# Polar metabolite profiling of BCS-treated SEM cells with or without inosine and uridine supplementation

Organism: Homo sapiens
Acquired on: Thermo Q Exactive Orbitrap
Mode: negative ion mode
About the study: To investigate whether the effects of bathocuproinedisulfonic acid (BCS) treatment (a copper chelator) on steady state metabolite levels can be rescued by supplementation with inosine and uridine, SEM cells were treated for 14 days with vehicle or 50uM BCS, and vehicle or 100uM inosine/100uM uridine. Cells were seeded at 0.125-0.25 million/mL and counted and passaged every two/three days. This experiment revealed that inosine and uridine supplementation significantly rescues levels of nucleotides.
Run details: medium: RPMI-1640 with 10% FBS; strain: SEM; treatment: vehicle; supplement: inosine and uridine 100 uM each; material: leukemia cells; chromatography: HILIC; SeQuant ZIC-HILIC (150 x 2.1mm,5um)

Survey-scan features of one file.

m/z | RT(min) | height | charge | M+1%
261.025 | 14.20 | 2.2e4 | - | -
98.743 | 14.20 | 1.7e4 | - | -
175.034 | 14.22 | 4.8e4 | - | -
197.997 | 14.22 | 2.3e4 | - | -
303.062 | 14.22 | 2.1e4 | - | -
210.034 | 14.22 | 1.8e4 | - | -
194.907 | 14.24 | 9.3e5 | - | -
254.982 | 14.24 | 5.3e5 | 1 | 7
277.056 | 14.24 | 1.4e5 | - | -
259.046 | 14.24 | 1.2e5 | - | -
252.966 | 14.24 | 2.5e4 | - | -
165.032 | 14.24 | 2.5e4 | - | -
427.958 | 14.24 | 2.4e4 | - | -
102.020 | 14.24 | 2.3e4 | - | -
174.938 | 14.24 | 2.2e4 | - | -
95.025 | 14.24 | 2.0e4 | - | -
135.946 | 14.24 | 1.7e4 | - | -
149.010 | 14.26 | 4.8e4 | - | -
273.942 | 14.26 | 4.4e4 | - | -
270.976 | 14.26 | 2.0e4 | - | -
277.144 | 14.26 | 1.9e4 | - | -
199.026 | 14.26 | 1.8e4 | - | -
155.011 | 14.28 | 2.3e4 | - | -
103.041 | 14.28 | 2.3e4 | - | -
175.088 | 14.28 | 2.0e4 | - | -
177.093 | 14.28 | 2.0e4 | - | -
134.975 | 14.28 | 2.0e4 | - | -
112.939 | 14.30 | 2.7e4 | - | -
235.122 | 14.30 | 2.3e4 | - | -
197.997 | 14.30 | 2.0e4 | - | -
97.029 | 14.30 | 2.0e4 | - | -
118.928 | 14.30 | 1.9e4 | - | -
154.089 | 14.30 | 1.9e4 | - | -
272.883 | 14.32 | 2.2e5 | - | -
196.904 | 14.32 | 4.6e4 | - | -
116.008 | 14.32 | 1.9e4 | - | -
112.990 | 14.34 | 1.9e5 | - | -
119.000 | 14.34 | 1.5e5 | - | -
134.917 | 14.34 | 2.7e4 | - | -
468.959 | 14.34 | 1.8e4 | - | -
291.953 | 14.36 | 3.7e4 | - | -
233.031 | 14.36 | 1.9e4 | - | -
201.078 | 14.36 | 1.8e4 | - | -
94.984 | 14.38 | 2.6e4 | - | -
142.052 | 14.38 | 1.8e4 | - | -
174.964 | 14.40 | 3.0e4 | - | -
237.004 | 14.40 | 2.1e4 | - | -
219.940 | 14.40 | 1.7e4 | - | -
170.981 | 14.42 | 2.1e4 | - | -
373.042 | 14.44 | 7.6e4 | - | -
293.997 | 14.44 | 2.1e4 | - | -
238.870 | 14.44 | 1.7e4 | - | -
394.992 | 14.46 | 4.9e4 | - | -
260.929 | 14.46 | 2.3e4 | - | -
333.019 | 14.46 | 2.0e4 | - | -
209.977 | 14.46 | 1.7e4 | - | -
194.988 | 14.48 | 1.7e4 | - | -
381.970 | 14.50 | 6.7e4 | - | -
541.067 | 14.50 | 2.1e4 | - | -
260.918 | 14.50 | 2.1e4 | - | -
292.891 | 14.50 | 2.0e4 | - | -
258.893 | 14.50 | 1.7e4 | - | -
195.907 | 14.52 | 1.5e5 | - | -
507.063 | 14.52 | 5.8e4 | - | -
365.994 | 14.52 | 2.7e4 | - | -
363.997 | 14.52 | 2.7e4 | - | -
184.026 | 14.52 | 2.0e4 | - | -
155.073 | 14.52 | 1.9e4 | - | -
174.938 | 14.52 | 1.7e4 | - | -
123.058 | 14.54 | 2.1e4 | - | -
356.026 | 14.56 | 3.5e4 | - | -
314.006 | 14.56 | 2.4e4 | - | -
332.063 | 14.56 | 2.2e4 | - | -
250.145 | 14.56 | 2.0e4 | - | -
126.906 | 14.56 | 2.0e4 | - | -
111.030 | 14.56 | 1.9e4 | - | -
222.983 | 14.56 | 1.9e4 | - | -
112.990 | 14.59 | 1.9e5 | - | -
494.890 | 14.59 | 2.4e4 | - | -
144.977 | 14.59 | 2.2e4 | - | -
258.008 | 14.59 | 2.1e4 | - | -
210.034 | 14.59 | 1.8e4 | - | -
313.020 | 14.61 | 2.2e4 | - | -
131.073 | 14.61 | 1.8e4 | - | -
216.993 | 14.61 | 1.8e4 | - | -
297.244 | 14.61 | 1.7e4 | - | -
175.018 | 14.63 | 4.5e4 | - | -
233.031 | 14.63 | 1.8e4 | - | -
124.005 | 14.65 | 3.0e4 | - | -
310.878 | 14.65 | 2.6e4 | - | -
310.902 | 14.65 | 2.5e4 | - | -
102.020 | 14.65 | 1.9e4 | - | -
371.975 | 14.65 | 1.8e4 | - | -
281.249 | 14.67 | 2.4e4 | - | -
156.003 | 14.67 | 2.0e4 | - | -
171.031 | 14.67 | 1.9e4 | - | -
128.011 | 14.69 | 3.4e4 | - | -
230.980 | 14.69 | 3.2e4 | - | -
263.475 | 14.69 | 2.7e4 | - | -
384.003 | 14.69 | 2.7e4 | - | -
